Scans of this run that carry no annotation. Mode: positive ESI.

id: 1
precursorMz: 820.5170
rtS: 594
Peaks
522.4592 : 10000,
602.5212 : 8596,
521.4515 : 8561,
520.4433 : 8160,
603.5257 : 6296,
523.4636 : 5964,
519.4407 : 3719,
574.4905 : 3087,
575.4951 : 2823,
548.4737 : 2777,
546.4584 : 2766,
547.4658 : 2720,
601.5186 : 2497,
576.5054 : 2066,
803.7004 : 1891,
549.4761 : 1539,
577.5080 : 1318,
545.4570 : 1273,
573.4871 : 1090,
802.6988 : 1061,
524.4777 : 640,
604.5428 : 485,
263.2374 : 473,
818.1187 : 353,
264.2392 : 332,
605.5406 : 327,
550.4880 : 277,
265.2491 : 246,
525.4756 : 239,
183.1738 : 206,
518.4291 : 184,
785.7022 : 176,
266.2556 : 175,
551.4918 : 171,
784.6865 : 169,
95.0871 : 165

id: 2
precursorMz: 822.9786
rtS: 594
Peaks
523.4600 : 10000,
522.4544 : 6957,
524.4653 : 6356,
604.5296 : 5527,
605.5294 : 5182,
521.4471 : 4948,
525.4688 : 3926,
603.5262 : 3470,
576.5034 : 2637,
549.4728 : 2539,
805.7067 : 2420,
577.5047 : 2330,
548.4619 : 1999,
520.4410 : 1984,
547.4584 : 1895,
578.5126 : 1492,
550.4803 : 1369,
579.5194 : 1351,
551.4919 : 1320,
575.4877 : 1315,
602.5176 : 843,
787.6948 : 835,
574.4973 : 607,
519.4363 : 496,
546.4505 : 430,
263.2335 : 414,
820.1232 : 350,
820.1588 : 345,
264.2390 : 337,
606.5341 : 321,
265.2457 : 272,
548.4903 : 270,
520.4739 : 265,
552.4948 : 262,
820.0868 : 248,
601.5175 : 243

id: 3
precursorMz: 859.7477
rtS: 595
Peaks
859.7430 : 10000,
547.4694 : 5225,
599.4999 : 4822,
573.4844 : 2686,
601.5136 : 2314,
545.4539 : 2279,
263.2366 : 1172,
827.7054 : 1025,
549.4874 : 1011,
548.4621 : 1004,
211.2059 : 813,
337.2730 : 782,
245.2263 : 705,
285.2403 : 632,
571.4708 : 543,
575.5021 : 541,
319.2625 : 524,
525.4630 : 505,
809.7026 : 485,
842.7232 : 470,
562.4829 : 470,
59.0647 : 371,
543.4734 : 357,
561.4786 : 349,
600.5031 : 321,
548.8121 : 292,
123.1179 : 289,
597.5923 : 273,
175.1486 : 263,
121.1016 : 260,
137.1344 : 260,
135.1180 : 252,
603.5403 : 251,
602.5114 : 235,
163.1487 : 235,
265.2516 : 231

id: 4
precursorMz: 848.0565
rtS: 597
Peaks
549.4781 : 10000,
550.4814 : 7290,
548.4744 : 6229,
602.5126 : 5960,
601.5090 : 5954,
830.7206 : 5354,
600.5054 : 2637,
547.4681 : 2100,
576.4985 : 888,
574.4833 : 871,
575.4940 : 809,
573.4758 : 733,
551.4913 : 628,
577.5093 : 576,
599.5018 : 528,
812.7073 : 509,
603.5245 : 470,
546.4584 : 456,
578.5115 : 449,
604.5271 : 443,
552.4949 : 404,
845.0488 : 339,
264.2407 : 328,
263.2359 : 309,
572.4758 : 267,
829.7178 : 172,
265.2450 : 162,
211.2064 : 132,
339.2839 : 132,
262.2255 : 127,
545.4584 : 125,
338.2767 : 125,
286.2461 : 123,
95.0874 : 122,
245.2274 : 117,
246.2298 : 114

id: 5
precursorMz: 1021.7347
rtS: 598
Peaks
195.0360 : 10000,
1021.7411 : 5298,
116.9700 : 915,
599.5127 : 538,
168.9838 : 365,
933.7543 : 299,
876.7172 : 289,
676.5230 : 191,
949.7723 : 151,
152.9921 : 136,
674.5157 : 127,
700.5360 : 125,
195.9080 : 103

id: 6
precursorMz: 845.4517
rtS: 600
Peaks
547.4717 : 10000,
548.4771 : 6375,
599.5014 : 4627,
575.5085 : 4177,
600.5054 : 3519,
827.7152 : 3287,
828.7125 : 3158,
571.4735 : 2626,
576.5087 : 2594,
549.4872 : 2457,
601.5239 : 1826,
545.4551 : 1768,
573.4832 : 1650,
546.4601 : 1436,
561.4805 : 1078,
550.4906 : 1044,
572.4766 : 1030,
509.4557 : 1012,
574.4957 : 826,
495.4387 : 644,
604.5354 : 643,
627.5330 : 627,
263.2393 : 622,
261.2245 : 612,
603.5286 : 599,
313.2783 : 589,
602.5174 : 542,
600.5494 : 474,
809.6950 : 453,
523.4702 : 409,
519.4461 : 389,
339.2913 : 377,
337.2706 : 367,
135.1196 : 365,
211.2081 : 321,
243.2177 : 319

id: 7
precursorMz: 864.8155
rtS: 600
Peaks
864.8149 : 10000,
262.2535 : 2147,
584.5743 : 1965,
577.5200 : 1833,
605.5442 : 632,
591.4963 : 487,
549.4871 : 406,
364.3553 : 323,
610.5878 : 248,
565.4855 : 195,
847.7364 : 195,
551.5234 : 188,
619.5331 : 161,
583.4742 : 145,
561.4879 : 143,
622.4930 : 125,
599.4951 : 123,
264.2692 : 119,
542.4871 : 117,
563.4640 : 111,
584.4715 : 111,
608.5980 : 91,
602.5730 : 66,
590.5077 : 65,
586.5790 : 65,
340.3643 : 62,
88.0776 : 56

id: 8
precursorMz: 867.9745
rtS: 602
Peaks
850.7255 : 10000,
611.4758 : 8476,
580.5245 : 8261,
849.7264 : 7139,
577.5381 : 7064,
587.4855 : 5937,
599.5443 : 4796,
593.5116 : 4772,
587.4719 : 4748,
849.7037 : 4283,
595.4600 : 3586,
552.5035 : 3454,
837.7006 : 2834,
575.5087 : 2350,
864.9775 : 1440,
594.5241 : 1194,
263.2550 : 1192,
262.2581 : 1190,
573.4750 : 1173,
519.4677 : 1116

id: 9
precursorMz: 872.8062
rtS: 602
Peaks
575.4971 : 10000,
855.7330 : 8172,
574.4902 : 6369,
599.4962 : 6197,
577.5103 : 5610,
576.5071 : 5169,
598.4908 : 4069,
573.4834 : 2960,
601.5093 : 2736,
600.5064 : 2005,
572.4739 : 1034,
597.4877 : 1023,
837.7272 : 941,
603.5256 : 891,
602.5236 : 659,
261.2227 : 447,
869.9870 : 419,
263.2351 : 404,
854.7286 : 373,
262.2242 : 367,
313.2733 : 364,
627.5284 : 340,
338.2786 : 340,
337.2748 : 301,
314.2785 : 286,
549.4799 : 256,
616.4985 : 243,
264.2414 : 239,
548.4745 : 234,
578.5232 : 232,
571.4706 : 226,
243.2104 : 224,
626.5213 : 194,
551.4940 : 190,
339.2850 : 184,
550.4927 : 175

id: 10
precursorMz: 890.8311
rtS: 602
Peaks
575.5034 : 10000,
617.5164 : 8827,
262.2534 : 7199,
577.5118 : 6921,
603.5318 : 6733,
610.5904 : 6444,
591.4941 : 3902,
574.4919 : 3477,
599.5074 : 3449,
576.5115 : 3117,
601.5181 : 2038,
855.7487 : 2038,
600.5129 : 1830,
593.5139 : 1567,
873.7431 : 1528,
579.5410 : 1290,
597.4943 : 1180,
589.4877 : 1144,
573.4902 : 1091,
598.4897 : 1049,
608.5687 : 992,
337.2789 : 984,
246.2247 : 757,
631.5681 : 741,
872.8396 : 633,
521.4614 : 612,
163.1484 : 548,
616.5016 : 532,
265.2503 : 524,
549.4755 : 503,
525.4698 : 492,
522.4543 : 490,
887.9500 : 479,
873.7951 : 475,
263.2360 : 435,
619.5287 : 400

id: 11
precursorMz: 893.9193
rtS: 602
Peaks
876.7705 : 10000,
620.5294 : 5322,
619.5270 : 4426,
578.5228 : 3920,
613.4846 : 2917,
858.7505 : 2887,
599.4990 : 2590,
602.5278 : 2565,
604.5439 : 2496,
575.4957 : 2088,
592.5015 : 1963,
593.5066 : 1860,
594.5192 : 1705,
577.5289 : 1506,
875.7035 : 1414,
576.5074 : 1240,
385.3694 : 1173,
601.5097 : 1098,
591.5475 : 1090,
605.5206 : 1029,
595.4858 : 1020,
579.5365 : 1007,
576.5255 : 983,
262.2576 : 919,
875.7348 : 884,
264.2631 : 874,
577.5070 : 789,
611.4673 : 739,
606.5421 : 735,
594.5009 : 728,
779.6176 : 667,
601.5280 : 659,
580.5422 : 648,
599.5169 : 648,
603.5229 : 587,
597.4899 : 584

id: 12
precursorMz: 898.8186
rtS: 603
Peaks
600.5069 : 10000,
601.5100 : 9834,
881.7492 : 7817,
599.5015 : 6030,
602.5237 : 1770,
603.5245 : 1660,
598.4914 : 1483,
863.7397 : 934,
880.7469 : 670,
263.2381 : 616,
895.9268 : 523,
597.4879 : 521,
264.2420 : 442,
337.2748 : 403,
338.2787 : 378,
261.2229 : 253,
245.2275 : 230,
339.2850 : 229,
262.2260 : 205,
319.2642 : 194,
265.2467 : 169,
769.6295 : 168,
619.5217 : 160,
598.6088 : 157,
246.2312 : 155,
617.5076 : 144,
526.4711 : 144,
618.5167 : 142,
783.6442 : 139,
163.1489 : 137,
320.2682 : 135,
527.4746 : 132,
544.4814 : 129,
896.7667 : 121,
616.5018 : 121,
123.1189 : 119

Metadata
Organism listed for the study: Homo sapiens/Rattus norvegicus
Method: QTOF positive mode
Study: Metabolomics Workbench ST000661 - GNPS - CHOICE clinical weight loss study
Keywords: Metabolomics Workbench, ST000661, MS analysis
